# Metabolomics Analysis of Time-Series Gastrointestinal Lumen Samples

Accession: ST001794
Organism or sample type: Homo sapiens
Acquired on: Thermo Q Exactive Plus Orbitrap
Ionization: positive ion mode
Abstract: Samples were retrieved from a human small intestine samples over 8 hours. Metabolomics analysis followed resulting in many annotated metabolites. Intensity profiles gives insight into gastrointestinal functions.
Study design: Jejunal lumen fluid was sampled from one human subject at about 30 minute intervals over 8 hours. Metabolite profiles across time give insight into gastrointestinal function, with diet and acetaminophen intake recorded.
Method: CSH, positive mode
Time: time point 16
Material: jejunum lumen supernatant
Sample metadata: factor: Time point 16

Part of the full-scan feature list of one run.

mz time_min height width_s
246.1712 0.45 2.2e5 2
340.2609 0.45 2.2e5 2
144.1753 0.45 2.2e5 2
215.1265 0.45 2.1e5 3
156.1026 0.45 1.9e5 2
184.1340 0.45 1.8e5 3
329.1590 0.45 1.7e5 2
231.1714 0.45 1.7e5 5
607.3117 0.45 1.6e5 2
551.3222 0.45 1.6e5 2
260.1507 0.45 1.6e5 4
316.2134 0.45 1.4e5 4
278.1613 0.45 1.3e5 2
144.0814 0.45 1.3e5 3
235.1814 0.46 8.9e5 3
245.1870 0.46 6.2e5 2
301.1196 0.46 6.0e5 3
233.1869 0.46 5.6e5 2
217.1919 0.46 5.5e5 2
167.1074 0.46 3.7e5 3
169.0866 0.46 3.5e5 3
290.1611 0.46 3.5e5 2
123.1173 0.46 3.3e5 3
217.1551 0.46 3.3e5 2
319.1301 0.46 3.3e5 3
153.0916 0.46 2.8e5 3
154.1232 0.46 2.8e5 4
169.1230 0.46 2.7e5 3
145.0766 0.46 2.3e5 2
288.1818 0.46 2.3e5 4
124.1126 0.46 2.3e5 2
274.1661 0.46 2.3e5 3
270.2189 0.46 2.2e5 3
125.9868 0.46 2.2e5 2
263.1402 0.46 2.1e5 3
303.1353 0.46 2.1e5 4
151.1123 0.46 2.0e5 3
202.0870 0.46 2.0e5 2
137.0967 0.46 2.0e5 3
125.0966 0.46 1.9e5 4
290.1974 0.46 1.9e5 4
133.1017 0.46 1.9e5 3
202.1446 0.46 1.7e5 3
262.1661 0.46 1.6e5 3
149.0967 0.46 1.6e5 3
165.0917 0.46 1.5e5 4
306.1349 0.46 1.4e5 2
245.1392 0.46 1.3e5 2
332.2081 0.46 1.2e5 3
365.1146 0.46 1.2e5 4
190.0329 0.46 1.2e5 2
593.3344 0.47 8.8e5 3
1015.6001 0.47 8.8e5 2
310.2026 0.47 7.8e5 2
229.1446 0.47 7.3e5 4
325.2500 0.47 7.2e5 2
198.1497 0.47 6.4e5 2
591.3189 0.47 6.2e5 3
515.3184 0.47 5.4e5 3
216.1603 0.47 4.4e5 3
186.1496 0.47 4.2e5 3
259.2029 0.47 3.8e5 2
359.1724 0.47 2.7e5 2
321.1823 0.47 2.5e5 3
344.2558 0.47 2.5e5 2
584.4187 0.47 2.3e5 2
335.1615 0.47 2.1e5 2
170.1546 0.47 2.0e5 4
238.1004 0.47 2.0e5 2
580.3139 0.47 1.8e5 2
557.3708 0.47 1.7e5 3
207.1390 0.47 1.7e5 3
416.3177 0.47 1.7e5 2
350.2192 0.47 1.2e5 2
487.3436 0.47 8.3e5 3
503.3385 0.47 6.8e5 3
333.1458 0.47 6.6e5 4
523.3647 0.47 5.3e5 3
521.3509 0.47 5.2e5 3
300.2183 0.47 4.8e5 3
485.3272 0.47 4.5e5 3
299.1403 0.47 4.1e5 4
312.2181 0.47 4.1e5 2
303.1715 0.47 4.0e5 2
129.5814 0.47 3.5e5 2
572.3815 0.47 3.3e5 3
123.0809 0.47 3.3e5 8
602.4297 0.47 2.7e5 2
570.3658 0.47 2.5e5 4
237.1495 0.47 2.5e5 1
211.1339 0.47 2.3e5 3
198.1775 0.47 2.1e5 9
588.3764 0.47 2.1e5 2
330.2289 0.47 2.0e5 4
392.2893 0.47 1.9e5 2
553.3389 0.47 1.8e5 3
555.3564 0.47 1.7e5 3
527.3596 0.47 1.7e5 2
197.1179 0.47 1.6e5 2
540.3911 0.47 1.5e5 2
272.1505 0.47 1.3e5 4
251.1863 0.48 8.5e5 2
129.3337 0.48 8.4e5 2
212.1656 0.48 7.9e5 2
505.3542 0.48 6.8e5 3
358.2715 0.48 6.8e5 2
469.3338 0.48 6.2e5 2
471.3493 0.48 5.9e5 3
531.3481 0.48 5.8e5 1
230.1761 0.48 5.5e5 2
539.3595 0.48 5.4e5 3
318.1923 0.48 5.0e5 2
556.3865 0.48 4.6e5 3
538.2529 0.48 4.3e5 2
550.3435 0.48 4.3e5 2
120.5714 0.48 4.3e5 2
507.3703 0.48 4.1e5 3
453.3382 0.48 4.0e5 2
537.3444 0.48 4.0e5 3
743.2958 0.48 3.7e5 3
538.3220 0.48 3.6e5 2
214.0363 0.48 3.5e5 2
541.3759 0.48 3.4e5 3
293.1873 0.48 3.2e5 3
120.5741 0.48 2.9e5 2
508.2776 0.48 2.9e5 2
129.5844 0.48 2.8e5 2
554.3713 0.48 2.6e5 2
247.1181 0.48 2.3e5 5
521.3124 0.48 1.4e5 4
271.1552 0.49 6.8e5 3
125.0769 0.49 6.1e5 3
200.1653 0.49 6.1e5 3
525.3795 0.49 4.1e5 4
211.0972 0.49 4.0e5 2
274.1449 0.49 3.8e5 1
304.1765 0.49 3.3e5 4
586.4336 0.49 3.0e5 2
269.1758 0.49 2.8e5 2
292.1764 0.49 2.2e5 4
350.2556 0.49 2.0e5 2
147.1174 0.49 1.2e5 2
397.3076 0.50 8.3e5 2
481.3297 0.50 6.6e5 2
214.1454 0.50 4.7e5 10
759.2902 0.50 4.3e5 2
334.2238 0.50 4.1e5 2
479.2667 0.50 4.1e5 1
446.2920 0.50 4.0e5 1
125.3249 0.50 2.5e5 2
209.1546 0.50 2.0e5 3
574.3627 0.50 1.9e5 2
338.2336 0.50 7.2e5 2
289.2497 0.50 6.6e5 2
514.3215 0.50 4.9e5 2
580.3301 0.50 4.1e5 2
334.1872 0.50 2.9e5 2
356.2445 0.51 8.9e5 2
214.1019 0.51 8.4e5 6
120.8364 0.51 6.9e5 2
128.0625 0.51 6.7e5 2
159.1175 0.51 1.7e5 3
969.5802 0.51 8.9e5 2
524.3704 0.51 8.8e5 2
237.1595 0.51 8.5e5 2
214.1809 0.51 5.8e5 3
393.2765 0.51 5.6e5 2
553.4235 0.51 5.5e5 2
237.1670 0.51 5.2e5 2
232.9032 0.51 5.2e5 2
567.4394 0.51 5.2e5 2
155.0861 0.51 3.9e5 2
413.3052 0.51 2.1e5 3
308.2082 0.51 1.4e5 3
504.2678 0.52 5.9e5 2
465.3348 0.52 5.7e5 2
741.2802 0.53 6.0e5 2
255.1139 0.53 4.8e5 2
219.1752 0.53 4.2e5 2
513.3018 0.53 2.8e5 2
380.2446 0.53 2.6e5 1
331.1302 0.53 2.2e5 4
364.2346 0.54 8.9e5 2
472.3062 0.54 8.6e5 1
336.2030 0.54 6.8e5 2
401.3393 0.54 5.6e5 3
472.3656 0.54 4.1e5 2
301.1657 0.54 2.5e5 2
913.6182 0.54 2.5e5 3
541.3507 0.54 2.2e5 1
545.3470 0.54 1.5e5 4
434.2763 0.54 1.4e5 2
280.2647 0.54 1.3e5 8
532.3328 0.54 1.8e5 2
436.3805 0.54 1.8e5 3
584.4183 0.54 1.7e5 3
462.3075 0.54 1.1e5 1
328.2497 0.55 6.6e5 2
573.3268 0.55 4.1e5 3
462.3236 0.55 2.9e5 1
417.2742 0.55 2.9e5 2
331.0617 0.55 2.3e5 2
514.4128 0.55 1.4e5 2
167.0135 0.55 1.4e5 4
537.3454 0.55 1.3e5 4
404.2659 0.55 1.2e5 3
562.3800 0.56 5.5e5 2
539.4082 0.56 5.3e5 3
463.2899 0.56 4.9e5 2
362.3067 0.56 4.4e5 2
717.3697 0.56 4.4e5 3
360.2760 0.56 3.7e5 2
454.3910 0.56 3.5e5 2
274.2752 0.56 3.3e5 8
539.3039 0.56 3.2e5 2
214.0360 0.56 3.2e5 2
250.1790 0.56 3.1e5 3
144.9827 0.56 2.9e5 7
193.1596 0.56 2.6e5 3
362.2554 0.56 2.2e5 3
353.2704 0.56 1.9e5 3
568.4236 0.56 1.9e5 2
334.2238 0.56 1.9e5 3
350.2553 0.56 1.9e5 4
211.1703 0.56 1.9e5 3
715.3003 0.56 1.8e5 2
570.4393 0.56 1.6e5 3
372.2760 0.56 1.4e5 3
514.3764 0.56 1.4e5 3
167.1550 0.56 1.3e5 4
566.4080 0.56 1.2e5 3
506.2934 0.57 6.9e5 2
340.2497 0.57 5.3e5 3
239.1289 0.57 3.3e5 2
163.0760 0.57 3.3e5 2
284.1867 0.57 3.2e5 2
292.2648 0.57 3.2e5 2
576.3577 0.57 3.2e5 2
530.3719 0.57 2.6e5 3
500.3604 0.57 2.6e5 4
967.6164 0.57 2.1e5 2
146.9810 0.57 1.8e5 3
292.1767 0.57 1.7e5 2
320.2446 0.57 1.5e5 2
214.1096 0.57 1.3e5 2
528.3918 0.57 1.2e5 2
399.3236 0.57 4.9e5 3
412.3074 0.57 4.8e5 2
528.2750 0.57 3.3e5 2
504.3170 0.57 2.9e5 2
526.3582 0.57 2.0e5 2
436.3438 0.57 1.5e5 3
398.2918 0.57 1.4e5 2
446.3131 0.57 1.1e5 2
348.3273 0.58 8.5e5 2
214.0748 0.58 2.7e5 3
486.3811 0.58 1.7e5 2
368.2809 0.58 1.7e5 2
546.3430 0.59 7.9e5 4
465.3345 0.59 7.5e5 2
488.3386 0.59 5.8e5 3
365.3176 0.59 5.1e5 3
366.2652 0.59 5.0e5 2
524.3421 0.59 3.6e5 2
475.3073 0.59 2.7e5 2
542.3538 0.59 2.7e5 2
844.6083 0.59 2.1e5 2
528.3551 0.59 2.0e5 3
296.2598 0.59 1.7e5 5
1143.7717 0.60 7.4e5 4
523.4128 0.60 4.5e5 3
635.3752 0.60 3.2e5 5
175.1488 0.60 2.9e5 1
482.3682 0.60 2.5e5 5
375.3230 0.60 2.1e5 3
450.5044 0.60 8.7e5 2
225.1563 0.60 8.0e5 2
201.1644 0.60 7.8e5 2
128.0624 0.60 7.7e5 2
225.1634 0.60 6.9e5 3
433.1516 0.60 3.9e5 3
123.8430 0.60 1.8e5 4
551.4440 0.61 6.7e5 4
1368.4284 0.61 5.7e5 2
159.1174 0.61 3.6e5 3
142.0044 0.61 3.2e5 28
198.1781 0.61 3.1e5 11
133.1017 0.61 2.1e5 4
318.2285 0.61 2.1e5 4
929.6020 0.62 6.4e5 2
1144.2741 0.62 6.2e5 3
915.6340 0.62 5.7e5 2
509.3793 0.62 5.5e5 4
214.0331 0.62 5.1e5 5
192.1390 0.62 5.2e5 3
236.1685 0.63 4.3e5 11
482.3490 0.63 3.7e5 3
328.3221 0.63 3.7e5 2
230.4011 0.64 9.0e5 2
830.6278 0.64 8.2e5 2
944.6982 0.64 7.7e5 3
442.3547 0.64 7.4e5 2
589.3050 0.64 6.9e5 3
230.4081 0.64 5.2e5 2
230.6521 0.64 4.6e5 2
552.4479 0.64 1.6e5 4
585.2726 0.65 8.0e5 3
591.3199 0.65 2.1e5 2
500.3058 0.65 1.4e5 5
363.3022 0.65 5.0e5 2
454.3541 0.66 4.2e5 1
286.1449 0.66 4.0e5 2
944.6067 0.66 2.9e5 4
581.2420 0.66 2.6e5 1
553.4238 0.67 7.7e5 2
555.3161 0.67 5.9e5 4
365.3176 0.67 5.1e5 2
494.2871 0.67 4.5e5 2
311.1864 0.67 3.7e5 2
360.3122 0.67 3.1e5 1
146.9809 0.67 2.0e5 9
523.3760 0.67 1.8e5 2
367.3346 0.67 1.2e5 5
214.1025 0.68 6.8e5 6
358.2966 0.68 3.8e5 2
347.3071 0.68 3.8e5 3
556.2582 0.68 2.8e5 2
552.4038 0.68 2.6e5 2
335.2208 0.68 2.4e5 1
390.2649 0.68 2.3e5 2
364.2343 0.68 1.9e5 2
464.2853 0.68 1.7e5 7
277.2172 0.68 1.6e5 2
562.2751 0.68 1.4e5 2
624.2456 0.68 1.4e5 2
442.3180 0.68 9.0e5 2
472.3439 0.68 5.9e5 3
490.3546 0.68 4.6e5 3
135.1021 0.69 5.0e5 3
419.2423 0.69 3.2e5 2
460.2714 0.69 2.1e5 6
390.3379 0.69 1.7e5 2
384.2759 0.69 1.5e5 4
413.3098 0.69 1.3e5 2
403.2948 0.70 7.1e5 2
172.1702 0.70 4.7e5 2
318.3017 0.70 3.6e5 1
432.3330 0.70 3.3e5 2
415.3187 0.70 2.7e5 3
518.3537 0.70 2.6e5 3
436.3074 0.70 2.3e5 3
460.3767 0.70 1.6e5 2
167.1549 0.70 1.4e5 25
409.2579 0.70 1.2e5 4
650.4296 0.71 2.7e5 2
489.3210 0.71 2.3e5 2
440.3386 0.71 1.9e5 5
697.2906 0.71 1.7e5 2
406.2453 0.71 1.6e5 2
180.1602 0.71 1.1e5 5
214.1154 0.71 1.1e5 6
437.3755 0.71 5.0e5 2
209.1548 0.71 1.5e5 2
383.3290 0.71 1.5e5 5
302.2161 0.72 4.5e5 2
444.3336 0.72 4.0e5 2
534.3212 0.72 3.1e5 3
284.2596 0.72 2.1e5 2
516.3106 0.72 2.1e5 2
421.2578 0.72 1.7e5 2
401.2792 0.72 1.2e5 4
216.1964 0.73 7.8e5 2
414.3706 0.73 5.6e5 2
385.3189 0.73 4.7e5 2
388.3072 0.73 3.8e5 2
399.3348 0.73 3.7e5 2
214.0358 0.73 3.5e5 4
144.9827 0.73 3.4e5 24
376.3589 0.73 3.2e5 2
323.2705 0.73 3.0e5 2
302.2338 0.73 2.3e5 7
198.1965 0.73 1.2e5 9
429.3744 0.74 3.6e5 1
165.0917 0.74 3.3e5 2
214.0715 0.74 1.9e5 5
376.1772 0.75 6.9e5 1
404.2084 0.75 3.8e5 1
509.3973 0.75 3.7e5 3
337.1060 0.75 2.7e5 1
642.4248 0.75 2.0e5 2
149.0603 0.75 8.6e5 2
342.3745 0.75 6.1e5 1
237.1860 0.75 4.5e5 2
365.3177 0.75 4.3e5 2
330.2652 0.75 4.1e5 7
214.0308 0.75 3.6e5 2
227.2014 0.75 3.3e5 2
381.2648 0.75 3.2e5 2
332.1505 0.75 3.1e5 2
369.2847 0.75 2.9e5 2
